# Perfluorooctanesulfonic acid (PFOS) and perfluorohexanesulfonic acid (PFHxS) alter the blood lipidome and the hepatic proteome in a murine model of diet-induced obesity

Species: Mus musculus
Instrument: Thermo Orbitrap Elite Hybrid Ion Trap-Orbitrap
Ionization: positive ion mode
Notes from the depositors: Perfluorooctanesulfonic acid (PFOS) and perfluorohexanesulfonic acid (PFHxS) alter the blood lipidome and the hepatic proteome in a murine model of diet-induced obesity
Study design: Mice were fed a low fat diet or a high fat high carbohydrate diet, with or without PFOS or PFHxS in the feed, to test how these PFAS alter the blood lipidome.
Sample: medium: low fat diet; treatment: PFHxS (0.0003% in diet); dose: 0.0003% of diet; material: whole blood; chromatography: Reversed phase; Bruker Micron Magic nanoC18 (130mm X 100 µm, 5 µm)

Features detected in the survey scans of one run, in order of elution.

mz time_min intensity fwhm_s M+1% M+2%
508.366 37.17 2.8e3 162 - -
549.487 37.17 1.3e3 79 - -
396.068 37.17 1.3e3 34 - -
355.466 37.17 1.2e3 33 - -
493.013 37.17 1.1e3 39 - -
415.303 37.17 9.9e2 15 - -
472.060 37.25 3.1e3 177 - -
768.588 37.25 1.6e3 144 - -
722.503 37.25 1.4e3 28 - -
395.352 37.25 1.3e3 125 - -
353.267 37.25 1.2e3 48 - -
566.070 37.31 2.4e3 119 - -
804.550 37.31 2.2e3 175 - -
575.501 37.31 1.9e3 138 - -
363.289 37.31 1.2e3 15 - -
848.563 37.31 1.1e3 17 - -
638.126 37.31 1.1e3 19 - -
590.424 37.31 1.0e3 15 - -
634.450 37.31 9.3e2 31 - -
808.583 37.35 5.9e3 177 - -
735.571 37.35 5.7e3 177 24 -
725.555 37.35 2.2e3 153 51 -
423.148 37.35 2.0e3 59 - -
374.102 37.35 1.9e3 113 - -
389.251 37.35 1.7e3 32 - -
395.117 37.35 1.7e3 50 - -
768.551 37.35 1.4e3 162 - -
678.477 37.35 1.2e3 30 - -
503.071 37.35 9.3e2 24 - -
577.517 37.39 1.2e4 171 41 9
605.549 37.39 1.2e4 171 43 -
392.293 37.39 9.8e3 104 - -
746.568 37.39 6.0e3 186 - -
364.261 37.39 5.9e3 164 25 -
753.611 37.39 5.7e3 181 - -
704.576 37.39 5.1e3 174 - -
756.551 37.39 3.4e3 177 - -
785.588 37.39 2.8e3 184 - -
611.155 37.39 2.8e3 9 - -
631.564 37.39 2.5e3 165 55 -
